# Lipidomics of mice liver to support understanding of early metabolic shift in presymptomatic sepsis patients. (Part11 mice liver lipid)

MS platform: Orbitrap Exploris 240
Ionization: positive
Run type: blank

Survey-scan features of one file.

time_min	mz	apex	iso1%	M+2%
4.22	801.551	6.6e4	46	-
4.29	797.929	1.2e5	-	-
4.34	726.530	2.2e5	55	14
4.35	762.180	2.1e5	72	63
4.35	670.468	1.7e5	45	-
4.35	698.499	9.0e4	47	-
4.39	336.260	5.7e4	-	-
4.40	1006.771	1.3e5	59	-
4.40	790.212	7.8e4	54	50
4.42	496.472	1.0e5	41	-
4.46	798.263	1.4e5	74	-
4.49	790.588	6.8e4	-	-
4.50	842.578	2.4e5	-	-
4.50	828.565	2.2e5	-	-
4.50	681.846	7.0e4	-	-
4.51	806.508	2.6e5	56	-
4.51	827.568	2.0e5	-	-
4.51	815.567	1.3e5	55	-
4.51	219.174	8.7e4	-	-
4.52	836.625	1.0e5	-	-
4.52	632.480	7.2e4	-	-
4.55	595.137	6.8e4	-	-
4.73	552.197	2.0e5	56	-
4.73	856.305	1.5e5	-	-
4.73	646.988	8.7e4	-	-
4.74	817.610	1.4e5	130	-
4.74	646.738	1.3e5	53	-
4.74	836.958	1.2e5	123	-
4.74	513.322	9.1e4	-	-
4.74	636.479	9.0e4	-	-
4.74	355.070	8.1e4	-	-
4.74	362.866	7.3e4	-	-
4.74	964.709	6.5e4	-	-
4.74	543.842	6.0e4	-	-
4.74	631.976	5.9e4	-	-
4.75	798.161	2.8e5	-	-
4.75	799.160	2.5e5	53	-
4.75	214.089	1.5e5	-	-
4.75	740.550	9.5e4	-	-
4.75	564.359	9.4e4	-	-
4.75	876.319	8.1e4	-	-
4.75	614.410	7.9e4	-	-
4.75	617.717	7.8e4	-	-
4.75	446.120	7.6e4	-	-
4.75	1217.402	7.6e4	-	-
4.75	682.179	7.3e4	-	-
4.75	227.449	7.0e4	-	-
4.75	720.540	6.8e4	129	-
4.75	781.583	5.9e4	-	-
4.75	631.894	5.6e4	-	-
4.75	413.266	5.6e4	-	-
4.75	833.606	5.4e4	-	-
4.76	741.195	2.6e5	63	88
4.76	819.283	2.6e5	71	35
4.76	803.244	2.1e5	-	-
4.76	781.186	1.3e5	61	68
4.76	299.062	1.1e5	-	-
4.76	790.248	1.1e5	81	-
4.76	832.505	1.1e5	-	-
4.76	573.359	1.0e5	-	-
4.76	855.971	8.8e4	-	-
4.76	661.248	8.3e4	-	-
4.76	300.916	8.3e4	-	-
4.76	521.829	8.0e4	-	-
4.76	714.521	8.0e4	-	-
4.76	306.872	8.0e4	-	-
4.76	660.997	6.9e4	-	-
4.76	675.505	6.5e4	93	-
4.76	287.269	6.1e4	-	-
4.76	695.022	5.9e4	-	-
4.76	811.104	5.7e4	-	-
4.76	707.017	5.7e4	-	-
4.76	745.457	5.4e4	-	-
4.77	817.271	1.2e5	-	-
4.77	856.639	1.2e5	77	-
4.77	661.497	1.2e5	-	-
4.77	895.335	9.0e4	-	-
4.77	676.261	7.4e4	-	-
4.77	792.575	7.3e4	-	-
4.77	739.886	7.1e4	-	-
4.77	389.112	6.2e4	-	-
4.77	609.882	5.5e4	-	-
4.79	203.086	1.1e5	-	-
4.79	875.318	1.0e5	183	-
4.79	836.624	9.9e4	50	-
4.79	617.466	8.3e4	-	-
4.79	608.385	6.1e4	-	-
4.79	241.204	5.5e4	-	-
4.80	712.515	1.5e5	-	-
4.80	653.441	1.4e5	47	-
4.80	632.227	8.5e4	56	-
4.80	724.039	6.3e4	-	-
4.80	869.148	5.6e4	-	-
4.81	696.484	6.3e4	-	-
4.92	790.211	6.9e4	59	53
4.98	645.476	3.1e5	74	-
4.98	430.653	1.1e5	88	-
5.01	568.458	3.0e5	33	-
5.04	895.000	1.1e5	27	-
5.08	894.666	6.5e4	-	-
5.23	914.012	7.0e4	-	-
5.24	447.346	6.5e4	-	-
5.25	645.475	1.2e5	84	-
5.29	762.180	2.3e5	76	61
5.29	790.211	1.2e5	68	50
5.29	634.201	1.0e5	-	-
5.32	445.120	3.1e5	39	25
5.33	914.347	1.0e5	-	-
5.35	687.507	5.9e4	-	-
5.36	915.016	5.3e4	-	-
5.37	426.431	1.1e5	31	-
5.37	914.682	8.5e4	-	-
5.37	690.269	7.1e4	-	-
5.38	705.031	6.8e4	-	-
5.40	698.275	8.2e4	-	-
5.40	934.363	5.9e4	-	-
5.41	684.455	1.9e5	51	-
5.41	611.365	9.9e4	-	-
5.41	934.029	7.8e4	-	-
5.41	699.276	6.9e4	-	-
5.41	656.426	6.4e4	-	-
5.43	612.373	6.7e4	-	-
5.46	704.518	9.6e4	-	-
5.47	933.360	6.2e4	-	-
5.48	419.315	9.8e4	38	-
5.49	837.620	1.4e5	50	-
5.49	704.779	6.9e4	-	-
5.51	933.694	9.0e4	-	-
5.55	1034.797	1.1e5	76	-
5.57	345.604	6.4e4	70	-
5.59	952.707	5.4e4	-	-
5.62	738.540	6.2e4	-	-
5.63	719.540	7.3e4	-	-
5.66	748.213	7.6e4	47	-
5.67	953.041	9.2e4	-	-
5.67	731.202	5.6e4	97	-
5.68	719.290	7.4e4	-	-
5.70	754.562	1.9e5	44	-
5.70	698.499	1.3e5	55	-
5.71	726.531	9.0e4	42	25
5.72	740.546	5.8e4	-	-
5.73	742.244	5.9e4	59	-
5.75	740.876	6.1e4	69	-
5.79	765.225	6.7e4	-	-
5.82	912.198	6.0e4	88	59
5.85	953.376	8.0e4	-	-
5.87	525.046	9.1e4	-	-
5.87	748.557	5.3e4	-	-
5.90	733.547	8.3e4	-	-
5.90	787.065	6.3e4	129	-
5.92	517.903	1.9e5	72	-
5.93	972.389	8.3e4	-	-
5.93	734.051	7.3e4	-	-
5.93	1034.798	6.4e4	56	-
5.95	743.378	5.4e4	-	-
5.96	774.731	7.9e4	-	-
5.96	762.179	5.9e4	71	54
5.97	767.560	6.6e4	-	-
5.99	750.549	7.0e4	-	-
6.00	775.065	6.2e4	-	-
6.06	847.606	6.3e4	-	-
6.07	704.213	5.5e4	-	-
6.08	719.032	6.6e4	-	-
6.11	926.685	7.0e4	-	-
6.12	694.519	8.1e4	-	-
6.12	740.222	7.8e4	-	-
6.12	549.416	7.3e4	-	-
6.12	811.104	6.3e4	-	-
6.12	579.863	5.4e4	-	-
6.13	784.571	1.6e5	-	-
6.13	992.740	1.5e5	-	-
6.13	758.222	1.1e5	-	-
6.13	480.850	1.1e5	-	-
6.13	726.199	8.4e4	-	-
6.13	718.862	6.0e4	-	-
6.13	665.499	6.0e4	66	-
6.13	893.545	5.7e4	-	-
6.13	425.364	5.5e4	-	-
6.13	439.382	5.5e4	-	-
6.13	529.414	5.4e4	-	-
6.14	412.863	1.2e5	-	-
6.14	748.310	1.1e5	83	-
6.14	784.738	1.1e5	-	-
6.14	733.800	9.8e4	-	-
6.14	491.309	9.1e4	-	-
6.14	763.072	8.0e4	-	-
6.14	972.724	6.8e4	-	-
6.14	743.211	6.6e4	-	-
6.14	355.070	6.5e4	-	-
6.14	628.464	6.2e4	-	-
6.14	701.193	5.9e4	138	-
6.14	312.362	5.4e4	-	-
6.15	877.262	1.4e5	-	-
6.15	748.060	9.2e4	124	-
6.15	750.716	9.0e4	-	-
6.15	735.873	8.3e4	-	-
6.15	579.361	7.6e4	-	-
6.15	711.524	7.4e4	-	-
6.15	991.402	7.2e4	144	-
6.15	784.906	6.8e4	-	-
6.15	1006.719	6.5e4	-	-
6.15	736.040	6.5e4	-	-
6.15	891.278	5.9e4	-	-
6.15	798.597	5.6e4	-	-
6.16	871.180	1.9e5	-	-
6.16	872.181	1.8e5	89	49
6.16	565.354	1.4e5	52	-
6.16	760.056	7.2e4	105	-
6.16	662.832	6.4e4	-	-
6.16	759.901	5.9e4	-	-
6.17	892.298	2.1e5	80	66
6.17	760.223	1.4e5	83	-
6.17	203.086	1.2e5	-	-
6.17	815.215	8.8e4	-	-
6.17	299.062	6.8e4	-	-
6.17	792.243	6.5e4	-	-
6.17	817.214	6.5e4	-	-
6.17	1040.632	6.4e4	-	-
6.17	752.717	6.3e4	184	-
6.17	794.245	5.8e4	-	-
6.18	777.234	1.1e5	81	-
6.18	777.067	9.1e4	97	-
6.18	255.944	8.8e4	-	-
6.18	609.380	8.4e4	-	-
6.18	752.885	7.5e4	-	-
6.18	767.560	6.8e4	-	-
6.18	705.578	6.2e4	-	-
6.22	762.821	9.1e4	-	-
6.22	743.044	5.3e4	-	-
6.25	745.380	6.2e4	-	-
6.26	626.216	1.0e5	60	-
6.26	801.751	5.6e4	-	-
6.28	751.583	8.0e4	-	-
6.29	723.143	7.0e4	65	50
6.30	702.214	2.4e5	63	48
6.30	730.245	1.4e5	75	43
6.30	1011.418	6.7e4	-	-
6.32	681.470	9.1e4	54	-
6.34	726.531	2.6e5	50	27
6.34	740.547	1.3e5	39	-
6.34	762.562	7.8e4	-	-
6.35	786.907	6.0e4	-	-
6.37	769.896	7.7e4	-	-
6.41	787.073	5.4e4	-	-
6.43	450.431	1.7e5	30	-
6.45	522.150	9.4e4	53	32
6.45	560.903	9.2e4	80	-
6.45	1011.083	8.9e4	-	-
6.47	745.547	6.4e4	-	-
6.53	755.220	6.2e4	-	-
6.53	770.063	5.5e4	-	-
6.54	804.086	5.7e4	-	-
6.55	707.169	2.4e5	66	55
6.55	723.143	2.1e5	67	55
6.55	744.260	2.0e5	-	-
6.55	745.261	1.6e5	61	43
6.55	595.137	1.4e5	46	38
6.55	758.275	6.5e4	55	-
6.55	667.177	6.2e4	-	-
6.55	804.254	6.1e4	-	-
6.56	1030.431	7.2e4	-	-
6.56	780.508	5.5e4	43	-
6.57	570.547	2.0e5	40	-
6.57	742.562	1.1e5	40	-
6.57	764.542	1.0e5	55	-
6.58	796.581	6.2e4	-	-
6.61	772.065	5.7e4	-	-
6.65	659.490	1.4e5	87	-
6.65	777.332	8.7e4	-	-
6.74	779.570	5.9e4	-	-
6.80	792.093	7.8e4	-	-
6.81	791.842	6.4e4	-	-
6.86	782.078	7.0e4	-	-
6.91	266.927	7.1e4	-	-
6.94	1049.778	5.8e4	-	-
6.94	765.228	5.4e4	-	-
6.97	740.882	5.5e4	-	-
6.98	757.723	5.7e4	-	-
6.99	760.628	9.3e4	58	-
6.99	799.084	5.7e4	-	-
6.99	823.602	5.4e4	-	-
7.03	737.641	8.0e4	-	-
7.03	757.555	5.9e4	-	-
7.06	520.486	5.4e4	-	-
7.07	646.259	7.8e4	-	-
7.08	806.602	9.0e4	-	-
7.09	662.232	2.2e5	33	14
7.11	791.586	7.9e4	-	-
7.12	1069.459	5.7e4	-	-
7.14	740.881	5.4e4	-	-
7.16	772.292	5.7e4	73	60
7.17	1069.126	5.7e4	-	-
7.17	833.107	5.5e4	-	-
7.18	806.352	7.4e4	-	-
7.18	820.863	6.5e4	-	-
7.19	731.535	6.4e4	-	-
7.19	750.551	5.4e4	-	-
7.20	454.462	1.0e5	30	-
7.20	774.564	8.7e4	-	-
7.20	716.521	8.6e4	-	-
7.20	784.576	6.6e4	-	-
7.20	784.408	5.7e4	-	-
7.20	791.412	5.4e4	82	-
7.21	808.590	6.3e4	-	-
7.22	687.507	5.7e4	-	-
7.23	808.756	5.9e4	-	-
7.23	767.397	5.4e4	-	-
7.25	784.241	6.1e4	-	-
7.34	517.885	5.9e4	44	-
7.40	821.114	5.8e4	-	-
7.43	777.071	6.3e4	-	-
7.49	760.199	2.4e5	69	56
7.51	852.230	9.6e4	75	65
7.54	880.261	7.4e4	78	67
7.54	818.273	6.5e4	-	-
7.60	702.494	5.7e4	-	-
7.60	794.082	5.6e4	-	-
7.63	805.265	5.8e4	-	-
7.65	776.232	1.7e5	-	-
7.65	777.233	1.6e5	70	41
7.65	835.622	7.5e4	-	-
7.66	741.195	9.8e4	76	59
7.66	759.570	7.3e4	-	-
7.66	806.261	6.2e4	-	-
7.67	804.263	1.1e5	-	-
7.68	786.576	6.3e4	-	-
7.70	835.119	5.5e4	-	-
7.80	786.743	5.5e4	-	-
7.81	700.234	3.2e5	63	44
7.81	726.962	5.4e4	-	-
7.83	566.457	1.5e5	44	-
7.83	850.385	5.7e4	-	-
7.92	803.589	5.7e4	-	-
7.93	779.407	5.3e4	-	-
7.96	741.543	5.7e4	-	-
7.97	850.385	5.5e4	-	-
7.98	779.740	7.4e4	-	-
7.99	801.084	7.0e4	-	-
8.00	720.873	8.1e4	-	-
8.01	778.915	7.2e4	-	-
8.01	728.534	5.7e4	-	-
8.02	798.921	6.2e4	-	-
8.03	573.359	7.1e4	-	-
8.03	681.845	5.9e4	-	-
8.03	897.666	5.8e4	-	-
8.03	291.253	5.6e4	-	-
8.03	662.832	5.5e4	-	-
8.03	636.478	5.3e4	-	-
8.04	967.316	1.2e5	77	70
8.04	720.535	7.3e4	-	-
8.04	661.495	6.0e4	-	-
8.04	739.887	5.9e4	-	-
8.04	893.545	5.4e4	-	-
8.04	703.214	5.4e4	-	-
8.06	587.868	1.2e5	-	-
8.06	966.314	1.1e5	-	-
8.06	945.199	9.4e4	94	102
8.06	864.643	8.0e4	-	-
8.06	849.884	7.3e4	-	-
8.06	300.916	7.2e4	-	-
8.06	779.243	6.7e4	-	-
8.06	771.901	6.5e4	-	-
8.06	690.499	6.3e4	-	-
8.06	735.253	5.7e4	-	-
8.07	850.251	1.1e5	59	-
8.07	951.281	7.0e4	-	-
8.07	738.210	5.9e4	-	-
8.08	811.102	7.3e4	62	-
8.08	820.601	7.2e4	-	-
8.08	604.790	6.7e4	-	-
8.08	760.224	6.6e4	-	-
8.09	850.134	9.3e4	-	-
8.09	714.382	8.8e4	-	-
8.09	723.539	8.5e4	80	-
8.09	643.484	6.4e4	-	-
8.09	796.250	6.3e4	-	-
8.10	687.507	7.8e4	-	-
8.10	731.535	6.5e4	-	-
8.10	818.594	6.0e4	-	-
8.11	203.081	9.0e4	-	-
8.11	793.575	6.8e4	-	-
8.11	806.091	6.2e4	-	-
8.11	735.537	5.6e4	-	-
8.11	856.637	5.5e4	-	-
8.12	728.964	8.4e4	-	-
8.12	796.417	5.7e4	-	-
8.12	837.611	5.5e4	-	-
8.13	203.086	1.2e5	-	-
8.13	864.395	7.2e4	-	-
8.13	838.568	6.3e4	-	-
8.13	792.573	5.8e4	-	-
8.13	843.582	5.8e4	-	-
8.14	881.262	1.0e5	89	-
8.14	789.246	9.6e4	-	-
8.14	908.293	6.6e4	-	-
8.14	743.688	6.2e4	-	-
8.15	880.261	1.1e5	-	-
8.15	905.554	9.0e4	57	-
8.15	549.416	7.0e4	-	-
8.15	733.545	7.0e4	-	-
